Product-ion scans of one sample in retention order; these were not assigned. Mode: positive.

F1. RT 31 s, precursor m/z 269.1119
MZ	height
85.1023	0.05
121.0622	0.07
134.0449	0.05
137.0437	0.09
138.0517	0.05
139.0397	0.05
152.0562	1.00
153.0417	0.06
153.0586	0.11
154.0713	0.05
159.0780	0.06
161.0689	0.05
162.0543	0.05
168.0623	0.05
171.0894	0.05
179.0786	0.07
206.0869	0.06
209.0885	0.06
212.0540	0.12
225.0520	0.06
229.1232	0.07
233.0960	0.07
246.0138	0.05
246.0618	0.05
253.0720	0.05
258.0534	0.05
259.1452	0.07
267.1573	0.05

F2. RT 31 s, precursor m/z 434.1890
MZ	height
119.0476	0.06
129.0479	0.05
132.9999	0.08
159.0623	0.06
169.0933	0.17
177.0557	0.10
181.1523	0.05
184.0247	0.05
187.0909	0.06
187.9948	0.05
198.1520	0.07
201.0683	0.14
204.0874	0.05
213.0543	0.06
213.1549	0.07
270.0717	0.05
285.8799	0.05
296.0616	0.07
297.8436	0.06
306.1266	0.08
307.1409	0.06
386.1370	0.08
392.1748	0.10
414.1949	0.08
417.1724	0.09
432.0891	0.10
432.1924	0.09
434.1894	1.00

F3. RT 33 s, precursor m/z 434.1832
MZ	height
109.0274	0.04
111.0405	0.04
127.0877	0.15
138.9694	0.04
167.1183	0.03
173.0754	0.05
183.1174	0.04
201.0756	0.07
215.0870	0.05
218.0905	0.09
232.1048	0.04
235.0610	0.07
240.1732	0.04
269.1960	0.03
270.1113	0.04
274.1768	0.06
289.1629	0.04
300.0901	0.03
304.1072	0.03
312.1580	0.04
315.0977	0.03
339.0238	0.04
340.0800	0.05
353.0981	0.04
374.1679	0.06
398.0801	0.05
416.1776	0.04
434.1875	1.00

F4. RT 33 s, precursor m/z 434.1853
MZ	height
97.9817	0.03
125.1066	0.03
152.0653	0.02
152.0959	0.04
161.1076	0.02
169.0965	0.08
170.1252	0.03
192.0612	0.03
201.0670	0.08
202.0668	0.03
204.0981	0.03
215.0857	0.03
217.1007	0.03
219.0353	0.04
221.0770	0.03
226.0708	0.02
241.1696	0.03
256.0115	0.03
260.0683	0.03
268.0589	0.03
313.2110	0.03
324.1280	0.03
344.1485	0.03
351.1172	0.03
414.1376	0.04
416.1923	0.03
432.1922	0.03
434.1873	1.00

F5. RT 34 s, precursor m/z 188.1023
MZ	height
86.0937	0.04
111.0477	0.07
113.0234	0.04
128.0652	0.06
130.0816	0.04
133.0484	0.07
141.0996	0.04
142.1190	0.09
145.9291	0.04
153.0593	0.07
155.9726	0.04
158.0947	0.07
159.1044	0.05
160.0737	0.11
160.1119	0.06
163.9380	0.05
163.9599	0.04
164.1114	0.06
166.0490	0.04
166.0888	0.05
169.0448	0.06
175.1179	0.09
188.1056	1.00

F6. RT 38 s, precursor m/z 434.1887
MZ	height
127.0887	0.03
150.0035	0.03
151.0892	0.05
169.0970	0.06
183.1059	0.03
202.0738	0.03
203.0872	0.04
218.0987	0.04
235.0538	0.04
238.1580	0.04
240.1687	0.03
241.1711	0.03
259.1489	0.03
262.0750	0.03
269.0751	0.04
276.0511	0.03
289.0290	0.03
289.1649	0.04
291.1933	0.03
298.1445	0.03
306.1328	0.06
323.1567	0.08
347.1634	0.03
374.1604	0.05
375.1713	0.03
415.9476	0.04
416.1839	0.03
434.1871	1.00

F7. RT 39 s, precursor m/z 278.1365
MZ	height
86.0974	0.09
104.0550	0.16
119.0160	0.12
123.0450	0.13
124.0271	0.12
131.0483	0.21
136.0701	0.09
150.0591	0.10
151.0752	0.09
164.9844	0.12
165.1134	0.09
170.0793	0.09
171.1009	0.08
179.1178	0.09
186.0316	0.09
189.0041	0.13
202.0737	0.10
204.0770	0.10
218.1083	0.08
221.0643	0.11
232.0810	0.13
233.1400	0.13
242.0683	0.10
259.0832	0.11
260.0775	0.35
262.0703	0.10
268.0013	0.11
278.1393	1.00

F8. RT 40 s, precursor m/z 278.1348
MZ	height
108.0453	0.38
123.0430	0.45
132.1528	0.43
138.0595	0.42
142.0829	0.37
150.0570	0.59
161.0556	0.38
164.8734	0.49
166.0563	0.38
169.1012	0.39
172.9878	0.39
182.0368	0.39
185.0381	0.41
185.1015	0.46
188.0546	0.38
189.0877	0.69
193.0860	0.38
204.0908	0.37
214.1587	0.65
218.0753	0.76
219.0572	0.39
219.1881	0.49
229.0871	0.43
232.0796	1.00
232.1314	0.64
242.0289	0.42
258.0825	0.37
260.0807	0.88

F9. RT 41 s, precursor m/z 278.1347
MZ	height
105.0693	0.06
130.0468	0.05
141.0110	0.05
150.0569	0.05
150.0862	0.06
155.0169	0.07
160.0785	0.10
173.0763	0.08
175.0598	0.06
181.0345	0.06
182.1179	0.07
208.9741	0.06
213.9282	0.06
214.0739	0.06
217.0471	0.05
218.0747	0.07
241.0769	0.05
243.0773	0.07
254.0570	0.07
255.0203	0.07
259.0740	0.05
260.0694	0.11
260.1457	0.09
261.1218	0.05
262.0944	0.08
276.0702	0.05
276.1199	0.05
278.1375	1.00

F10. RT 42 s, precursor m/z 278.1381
MZ	height
84.0813	0.08
86.0978	0.05
120.0809	0.06
122.0940	0.06
130.0889	0.08
147.0700	0.08
149.0242	0.07
167.0741	0.07
175.1331	0.05
185.1104	0.09
186.1208	0.07
188.0375	0.05
190.0957	0.07
190.1325	0.05
190.1427	0.07
198.0866	0.06
207.0538	0.05
217.1033	0.06
218.1093	0.05
224.0583	0.09
232.0800	0.12
233.1680	0.07
235.9978	0.06
245.1007	0.07
258.0479	0.06
260.1395	0.08
268.8928	0.05
278.1373	1.00

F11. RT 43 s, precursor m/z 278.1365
MZ	height
107.0494	0.06
124.0365	0.06
133.0163	0.05
137.0551	0.05
139.0403	0.06
141.0658	0.05
150.0916	0.06
151.0738	0.08
153.0104	0.07
155.0862	0.05
166.0704	0.06
171.0831	0.06
175.0725	0.05
178.0486	0.12
182.0811	0.13
183.9085	0.06
193.0221	0.07
205.0893	0.04
225.0308	0.05
234.1120	0.06
244.0928	0.06
251.0710	0.06
261.1279	0.07
262.0964	0.09
267.0570	0.05
275.0420	0.04
276.1269	0.04
278.1364	1.00

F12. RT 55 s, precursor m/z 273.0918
MZ	height
131.0771	0.59
157.1339	1.00
161.0585	0.29
162.0407	0.46
166.0883	0.57
179.0671	0.54
181.0450	0.59
181.0810	0.29
184.0784	0.73
191.0686	0.71
193.0844	0.41
198.0512	0.43
216.0740	0.66
216.0996	0.41
217.0677	0.46
223.8909	0.41
235.1120	0.46
236.0900	0.30
255.1014	0.39
259.0279	0.66
259.0946	0.86
261.0603	0.57

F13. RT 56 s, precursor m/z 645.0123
MZ	height
137.0584	0.52
203.0557	0.55
206.0578	0.40
243.0618	0.30
248.1066	0.47
258.0919	0.45
304.0796	1.00
326.3775	0.58
355.0359	0.28
355.0856	0.38
357.0354	0.30
369.0537	0.48
370.0461	0.55
403.0080	0.27
414.0148	0.40
425.0012	0.33
437.0844	0.50
469.8065	0.32
497.5905	0.40
513.9629	0.53
542.5157	0.38
566.7362	0.58
577.1987	0.33
601.1130	0.45
609.9969	0.33
619.9678	0.50
621.0238	0.57
631.2589	0.35

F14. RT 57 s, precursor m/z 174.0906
MZ	height
132.0072	0.05
132.9821	0.07
142.0328	0.15
144.9589	0.05
148.0416	0.14
149.0134	0.08
149.9466	0.08
151.0456	0.16
159.0791	0.10
168.0326	0.09
172.0408	0.07
174.0903	1.00

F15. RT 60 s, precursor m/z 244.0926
MZ	height
83.0579	0.08
84.0803	0.10
122.0586	0.09
144.0618	0.14
152.0719	0.09
160.0797	0.13
163.0389	0.10
185.1527	0.07
188.9053	0.07
188.9983	0.09
216.0385	0.06
217.9905	0.07
219.9436	0.06
225.0808	0.07
226.1435	0.11
244.0956	1.00

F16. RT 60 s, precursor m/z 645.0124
MZ	height
155.0691	0.48
191.0954	0.49
307.0875	0.32
307.1374	0.28
317.0061	0.28
333.9429	0.28
352.0546	0.23
367.9636	0.29
372.8949	0.21
410.8604	0.44
443.0128	0.44
468.0055	0.23
469.7484	0.29
484.1013	0.28
490.4201	0.25
505.8517	0.39
515.4260	0.35
541.2073	0.21
543.0312	0.36
588.0977	0.32
602.0248	0.24
622.0490	0.37
628.2402	0.21
641.9957	0.45
642.3159	0.55
645.0153	1.00

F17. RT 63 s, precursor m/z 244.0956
MZ	height
95.0583	0.10
100.0772	0.06
102.0537	0.07
135.1264	0.14
150.0330	0.06
152.1222	0.07
153.0532	0.06
155.9697	0.05
156.0634	0.07
177.0989	0.07
183.0676	0.09
183.1739	0.07
184.0670	0.07
187.0199	0.04
197.1307	0.08
197.1658	0.05
198.0721	0.07
199.0706	0.08
213.0406	0.08
221.0267	0.07
225.0729	0.08
228.8966	0.11
242.1147	0.08
244.0941	1.00

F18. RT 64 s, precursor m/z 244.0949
MZ	height
98.0972	0.12
115.0496	0.11
123.0412	0.15
129.0643	0.09
130.0768	0.10
174.0955	0.05
181.0955	0.06
194.0831	0.07
205.0507	0.05
214.0600	0.09
219.9341	0.09
219.9590	0.08
225.1186	0.10
236.7728	0.11
244.0948	1.00

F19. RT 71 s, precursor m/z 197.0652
MZ	height
105.9539	0.05
112.0491	0.06
126.9507	0.05
134.1038	0.05
140.0434	0.25
151.9410	0.03
154.9376	0.05
155.0539	0.05
158.0044	0.06
172.9539	0.07
173.0577	0.04
173.0814	0.06
179.1191	0.05
179.8969	0.07
180.0773	0.04
182.0485	0.06
187.0509	0.06
190.0766	0.04
197.0659	1.00

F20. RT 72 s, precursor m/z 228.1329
MZ	height
81.0310	0.20
97.0673	0.19
133.9868	0.15
138.1009	0.18
163.9377	0.16
163.9616	0.19
182.0518	0.20
182.0922	0.33
183.0959	0.18
186.9592	0.36
200.0312	0.13
200.0711	0.59
200.1050	0.22
204.9235	0.23
204.9572	0.15
209.0902	0.34
210.1286	0.21
215.0975	0.45
218.9338	0.15
226.1108	0.11
228.1338	1.00

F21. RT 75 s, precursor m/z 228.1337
MZ	height
84.9519	0.14
85.0997	0.08
95.0573	0.11
116.0732	0.13
119.9752	0.10
136.0858	0.09
138.1012	0.30
139.0190	0.11
161.0728	0.10
163.0738	0.07
165.9461	0.08
166.1500	0.20
175.1167	0.15
181.1382	0.13
182.0900	1.00
182.9860	0.08
186.9768	0.14
187.0677	0.08
192.9284	0.11
194.0492	0.14
200.0699	0.34
200.1111	0.26
203.0597	0.07
215.0949	0.54
219.0476	0.12
228.1347	0.70

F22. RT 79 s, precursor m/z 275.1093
MZ	height
114.0783	0.08
114.0932	0.09
135.0405	0.08
151.9338	0.09
160.0981	0.08
161.9546	0.09
163.0364	0.07
163.0686	0.07
171.1360	0.10
179.0716	0.09
201.0647	0.09
208.9832	0.10
212.1153	0.09
231.0933	0.11
239.9051	0.07
251.8444	0.07
257.1325	0.05
257.1473	0.06
259.1257	0.12
263.0638	0.11
266.0335	0.06
275.1099	1.00

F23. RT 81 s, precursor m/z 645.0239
MZ	height
166.0964	0.37
229.0030	0.46
229.9813	0.44
237.0318	0.60
256.0507	0.46
261.0031	0.46
263.0714	0.37
267.0927	0.48
317.9162	0.48
319.0803	0.50
325.1045	0.44
329.8601	0.48
341.0308	0.54
345.0295	0.60
345.1237	1.00
383.2525	0.42
386.0123	0.58
399.8980	0.56
404.7729	0.58
518.8906	0.42
527.5961	0.60
561.3482	0.50
594.8082	0.40
622.0328	0.37
626.9783	0.50
634.7436	0.48
641.5037	0.52
642.0156	0.52

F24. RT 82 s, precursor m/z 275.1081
MZ	height
116.0700	0.06
135.0629	0.06
145.0290	0.03
157.0987	0.08
171.1364	0.04
175.9991	0.04
201.1000	0.07
214.0892	0.04
233.0492	0.03
236.9872	0.04
241.1076	0.06
254.9572	0.05
258.0778	0.05
259.1127	0.04
275.1108	1.00

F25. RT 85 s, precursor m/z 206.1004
MZ	height
83.0870	0.05
115.0492	0.05
132.0786	0.10
140.0134	0.05
143.0721	0.07
144.0840	0.14
146.0595	0.26
149.1336	0.04
181.9491	0.04
182.0696	0.04
188.0691	1.00
189.0730	0.17

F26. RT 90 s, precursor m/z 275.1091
MZ	height
75.0027	0.03
76.0487	0.04
86.0590	0.04
86.0969	0.04
116.0688	0.04
129.1038	0.05
134.9318	0.05
135.0424	0.03
140.0715	0.03
143.0468	0.04
145.1102	0.04
157.1015	0.04
190.0837	0.03
194.8649	0.03
204.0964	0.05
213.0314	0.06
219.0865	0.04
230.0543	0.05
230.1235	0.06
233.8749	0.04
239.9535	0.05
247.9203	0.05
251.0012	0.06
253.9913	0.06
257.9636	0.03
258.1146	0.05
262.9368	0.04
275.1076	1.00

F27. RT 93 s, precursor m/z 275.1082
MZ	height
86.0944	0.05
106.0641	0.03
117.9751	0.05
119.0440	0.03
128.1386	0.06
129.0990	0.05
132.1016	0.03
151.0411	0.05
156.9787	0.04
157.0934	0.03
164.9984	0.03
167.0225	0.04
168.0800	0.03
173.0527	0.04
187.0996	0.04
189.0064	0.05
193.0851	0.02
227.0736	0.03
242.0411	0.04
246.0544	0.02
247.9961	0.06
250.9371	0.04
254.0712	0.05
256.1189	0.03
257.0978	0.03
260.0651	0.03
273.0977	0.04
275.1084	1.00

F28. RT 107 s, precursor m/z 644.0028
MZ	height
129.1045	0.05
136.0633	0.07
169.9548	0.05
174.0399	0.06
247.0825	0.07
253.0447	0.08
297.0961	0.05
326.9375	0.06
338.1239	0.04
375.1028	0.07
405.1263	0.04
428.9215	0.06
435.2074	0.04
446.8813	0.04
452.5134	0.05
465.8471	0.07
474.0579	0.07
475.9957	0.04
482.0352	0.04
505.3587	0.05
549.1511	0.06
552.9792	0.05
557.1169	0.05
559.0273	0.07
622.0341	0.05
640.9983	0.22
641.2456	0.05
644.0101	1.00

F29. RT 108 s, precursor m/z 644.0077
MZ	height
129.1031	0.11
198.0590	0.07
227.0872	0.06
232.0803	0.08
255.0824	0.07
277.0954	0.06
285.0448	0.06
297.1138	0.07
306.1331	0.06
308.0959	0.07
321.0423	0.07
337.0699	0.12
343.7058	0.10
376.0804	0.07
415.0990	0.07
449.1355	0.07
470.9899	0.06
476.0837	0.07
479.4450	0.06
494.9747	0.08
522.9311	0.06
551.6651	0.07
562.0273	0.07
578.4147	0.07
603.0304	0.09
641.5003	0.07
642.0031	0.07
644.0098	1.00

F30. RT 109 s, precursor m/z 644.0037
MZ	height
172.0402	0.08
191.0669	0.08
272.1165	0.06
295.0870	0.08
297.0158	0.07
338.1484	0.10
350.1409	0.09
374.0626	0.07
374.9453	0.07
378.0762	0.08
393.9734	0.07
415.3850	0.10
420.1212	0.08
451.1610	0.11
462.1527	0.08
465.0233	0.07
481.1817	0.08
491.0034	0.08
559.0536	0.10
581.0525	0.07
582.0198	0.07
601.9705	0.09
602.0148	0.08
620.1831	0.08
624.1291	0.07
641.0080	0.12
641.2439	0.07
644.0101	1.00

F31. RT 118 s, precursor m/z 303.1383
MZ	height
81.0312	0.07
85.1022	0.08
86.0940	0.06
121.0876	0.08
125.0950	0.07
128.1082	0.07
139.0365	0.08
149.0171	0.07
156.0542	0.09
156.0993	0.07
173.0176	0.07
178.0381	0.07
189.1157	0.06
195.0643	0.06
201.0326	0.12
209.1290	0.07
227.1809	0.10
228.0465	0.10
231.1277	0.07
242.0808	0.07
251.1140	0.08
255.0538	0.06
255.1678	0.13
269.0864	0.06
285.9084	0.07
299.2346	0.07
301.1189	0.07
303.1389	1.00

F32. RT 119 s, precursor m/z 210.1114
MZ	height
94.0632	0.04
95.0872	0.05
96.0422	0.11
108.0452	0.06
118.0659	0.06
122.0666	0.04
136.0762	0.17
139.0730	0.06
161.0614	0.06
161.0897	0.05
166.0171	0.08
185.0493	0.08
191.0698	0.07
193.1069	0.09
208.0417	0.08
210.1136	1.00

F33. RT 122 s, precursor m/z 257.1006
MZ	height
84.0793	0.06
117.0586	0.04
122.0544	0.05
129.0165	0.07
131.9755	0.05
133.0831	0.04
136.0744	0.05
137.0215	0.09
162.0866	0.04
163.0358	0.04
164.0516	0.06
166.0595	0.05
175.0697	0.10
175.1155	0.05
176.0899	0.07
186.0673	0.05
195.0635	0.06
196.1002	0.07
203.1042	0.07
211.0505	0.06
212.0490	0.05
221.0793	0.05
225.0226	0.04
228.0042	0.05
239.1513	0.07
244.1609	0.05
255.1436	0.07
257.0989	1.00

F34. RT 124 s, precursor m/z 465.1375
MZ	height
86.0957	0.10
124.0738	0.09
169.1006	0.08
179.0652	0.08
181.0347	0.09
198.0726	0.09
221.0656	0.08
232.1185	0.09
233.0093	0.09
240.9956	0.09
255.1472	0.07
266.1202	0.17
282.9810	0.09
293.0371	0.08
305.1612	0.11
323.1295	0.08
329.0703	0.08
336.1838	0.09
348.1456	0.09
354.1689	0.08
367.1021	0.10
371.0950	0.08
371.1607	0.09
378.1617	0.08
393.2159	0.09
420.4946	0.12
462.2172	0.22
465.1394	1.00

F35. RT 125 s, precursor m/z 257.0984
MZ	height
86.0863	0.03
111.0395	0.03
122.0509	0.03
131.0922	0.03
131.9724	0.03
139.0422	0.03
143.1147	0.04
145.0627	0.03
156.9614	0.03
157.1707	0.03
158.0825	0.03
160.0836	0.03
164.1083	0.03
166.0634	0.03
168.0234	0.04
171.0585	0.03
171.1120	0.03
181.0686	0.03
193.1588	0.04
199.0770	0.04
210.0579	0.03
212.1228	0.03
217.0688	0.03
233.8891	0.04
235.0602	0.04
239.0903	0.03
239.1469	0.04
257.0995	1.00

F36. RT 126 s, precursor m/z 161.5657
MZ	height
113.0349	0.11
122.9928	0.11
126.0438	0.61
133.0665	0.12
135.0430	0.14
138.0512	0.19
139.0501	0.69
140.0581	0.11
143.0671	0.09
148.0566	1.00

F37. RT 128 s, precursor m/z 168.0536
MZ	height
76.0378	0.05
84.9573	0.10
86.0994	0.05
97.0332	0.05
102.9696	0.04
112.0288	0.07
113.9494	0.04
123.0939	0.04
125.0362	0.07
126.0442	0.14
134.9714	0.03
139.0479	0.12
139.0872	0.04
143.9927	0.04
144.9611	0.07
145.1095	0.07
146.0421	0.05
148.0571	0.04
151.0968	0.11
153.9898	0.07
155.0475	0.05
163.0312	0.04
168.0521	1.00

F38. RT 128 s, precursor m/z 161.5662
MZ	height
82.0145	0.15
99.0254	0.15
100.0254	0.13
100.9796	0.11
112.0315	0.13
113.0363	0.12
118.0562	0.09
119.0003	0.25
120.0100	0.13
122.0389	0.13
126.0446	0.41
126.0898	0.14
127.0232	0.18
135.0495	0.28
139.0501	1.00
145.0160	0.09
148.0566	0.41

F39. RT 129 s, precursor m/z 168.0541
MZ	height
84.0794	0.05
84.9592	0.27
117.0404	0.08
125.0794	0.06
126.0435	0.17
139.0520	0.06
143.9829	0.04
146.0456	0.06
146.0757	0.08
147.0382	0.07
148.0552	0.12
163.0269	0.05
164.0258	0.05
168.0538	1.00

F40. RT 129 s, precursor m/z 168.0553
MZ	height
84.9597	0.12
93.0678	0.05
113.0432	0.09
120.0786	0.07
125.9856	0.12
126.0460	0.06
127.8877	0.07
135.0522	0.08
139.0533	0.16
143.9960	0.07
144.9605	0.05
146.0137	0.09
148.0602	0.05
151.0257	0.05
151.1038	0.07
156.0465	0.07
168.0536	1.00

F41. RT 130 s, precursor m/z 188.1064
MZ	height
74.9526	0.05
107.0180	0.09
113.9459	0.03
130.0845	0.07
144.0791	0.06
146.0406	0.06
146.9763	0.05
147.9608	0.05
148.9787	0.07
153.0343	0.05
163.9387	0.10
172.0730	0.08
181.9537	0.06
185.9554	0.07
188.1058	1.00

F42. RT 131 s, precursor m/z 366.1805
MZ	height
118.0539	0.08
120.0828	0.08
152.0699	0.06
176.0244	0.07
181.0383	0.10
185.1514	0.08
191.1429	0.07
205.1212	0.07
216.0938	0.07
238.0734	0.07
270.0797	0.07
275.1290	0.07
279.1027	0.07
283.1494	0.10
297.0044	0.08
301.1394	0.07
321.0761	0.07
323.1039	0.07
326.6819	0.11
337.1591	0.08
347.1662	1.00
348.1352	0.09
348.1672	0.11
349.1357	0.10
356.1395	0.07
364.1667	0.18
364.6627	0.08
366.1843	0.35

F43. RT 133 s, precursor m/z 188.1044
MZ	height
76.0348	0.04
84.0763	0.13
86.1028	0.13
118.9644	0.03
145.0892	0.13
158.0109	0.04
158.1162	0.04
159.9656	0.05
161.0598	0.04
163.9380	0.05
188.1051	1.00

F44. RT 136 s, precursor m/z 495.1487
MZ	height
124.0737	0.06
154.0888	0.04
159.0958	0.05
198.1238	0.05
204.0372	0.05
220.0377	0.05
243.1284	0.04
247.0592	0.05
253.1391	0.06
257.7145	0.06
258.0695	0.04
312.0992	0.06
316.0392	0.04
318.0986	0.05
352.7211	0.06
365.1610	0.04
366.1705	0.06
368.0954	0.05
375.1340	0.05
375.1943	0.09
395.0628	0.05
412.1444	0.06
426.0718	0.08
464.2690	0.06
471.6711	0.05
474.5305	0.05
493.1714	0.16
495.1454	1.00

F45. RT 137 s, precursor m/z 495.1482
MZ	height
105.0713	0.05
126.0927	0.05
155.0649	0.05
156.0573	0.07
170.0753	0.06
180.0905	0.06
183.0812	0.12
192.1055	0.06
223.1008	0.08
240.1007	0.05
243.1375	0.09
251.1037	0.05
254.0875	0.05
257.0839	0.05
277.1245	0.05
311.0678	0.05
329.1848	0.06
332.1570	0.05
363.0891	0.07
368.0882	0.07
376.0429	0.07
385.0629	0.07
396.1594	0.05
459.1264	0.06
467.1394	0.06
474.0515	0.05
493.2436	0.07
495.1434	1.00

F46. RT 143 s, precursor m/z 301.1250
MZ	height
86.0952	0.03
123.0458	0.01
124.9073	0.01
132.0994	0.02
143.1193	0.10
152.0293	0.01
157.1313	0.02
171.1121	0.08
177.0957	0.01
181.0544	0.01
185.1263	0.03
191.0413	0.02
201.0843	0.01
211.0602	0.02
220.0698	0.01
229.0399	0.01
231.1640	0.01
242.0848	0.01
276.1687	0.02
282.1422	0.01
283.1711	0.01
284.1711	0.02
287.0885	0.01
292.1207	0.02
299.0992	0.01
299.1592	0.02
299.1945	0.02
301.1247	1.00

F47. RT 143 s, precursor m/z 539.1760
MZ	height
114.0889	0.06
124.0794	0.04
163.0388	0.03
169.1009	0.04
212.0618	0.04
215.1397	0.04
219.0669	0.05
225.9977	0.04
261.0831	0.04
281.0745	0.04
287.1404	0.05
293.1662	0.04
305.0597	0.04
317.0363	0.05
317.0997	0.04
362.7970	0.04
376.1786	0.04
387.1764	0.04
408.0864	0.04
419.2225	0.10
435.0914	0.04
486.8020	0.04
521.1367	0.04
521.1670	0.04
536.1978	0.04
537.1907	0.11
537.2552	0.05
539.1743	1.00

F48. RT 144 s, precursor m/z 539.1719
MZ	height
155.0825	0.03
158.0934	0.03
170.0907	0.03
185.0833	0.04
212.0600	0.03
243.0916	0.03
259.0901	0.02
296.0717	0.02
298.0611	0.02
303.1305	0.03
312.0858	0.02
348.8321	0.03
358.0484	0.03
375.1959	0.04
385.0573	0.05
387.1002	0.02
412.8022	0.03
419.2281	0.16
420.2378	0.04
431.4764	0.03
437.2510	0.06
460.3163	0.03
518.1992	0.04
523.2511	0.03
536.1768	0.04
537.1614	0.03
537.2181	0.10
539.1732	1.00

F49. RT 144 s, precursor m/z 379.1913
MZ	height
87.0406	0.06
127.0405	0.06
131.0471	0.07
146.0536	0.06
155.0805	0.06
165.0738	0.11
200.1382	0.06
221.0742	0.07
239.9071	0.06
247.1246	0.08
251.1255	0.06
261.1591	0.10
280.1422	0.06
283.1673	0.07
289.1306	0.11
290.0572	0.07
317.1779	0.06
319.1131	0.06
320.1605	0.06
321.1193	0.06
345.1399	0.08
349.0484	0.06
362.6737	0.07
363.2096	0.06
377.1288	0.13
377.1661	0.11
377.2391	0.06
379.1930	1.00

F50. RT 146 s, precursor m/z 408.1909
MZ	height
109.0634	0.03
117.0695	0.03
185.0158	0.03
188.0672	0.03
192.9523	0.04
195.0824	0.04
215.0685	0.04
238.0651	0.04
247.0731	0.05
253.9817	0.04
273.0718	0.04
275.1053	0.09
278.1359	0.03
307.1785	0.04
308.9933	0.04
317.1004	0.04
333.1482	0.03
339.1317	0.04
343.8515	0.04
349.1732	0.04
363.1638	0.06
390.1577	0.03
390.8577	0.03
391.1977	0.10
394.0904	0.04
406.1669	0.06
406.2405	0.04
408.1940	1.00

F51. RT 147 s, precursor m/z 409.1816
MZ	height
349.1812	0.04
407.1889	1.00
409.1824	0.86

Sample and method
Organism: Homo sapiens
MS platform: maXis impact HD
Sample: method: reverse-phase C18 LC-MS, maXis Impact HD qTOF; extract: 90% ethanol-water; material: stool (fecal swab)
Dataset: American Gut Phase 1 - Metabolomics
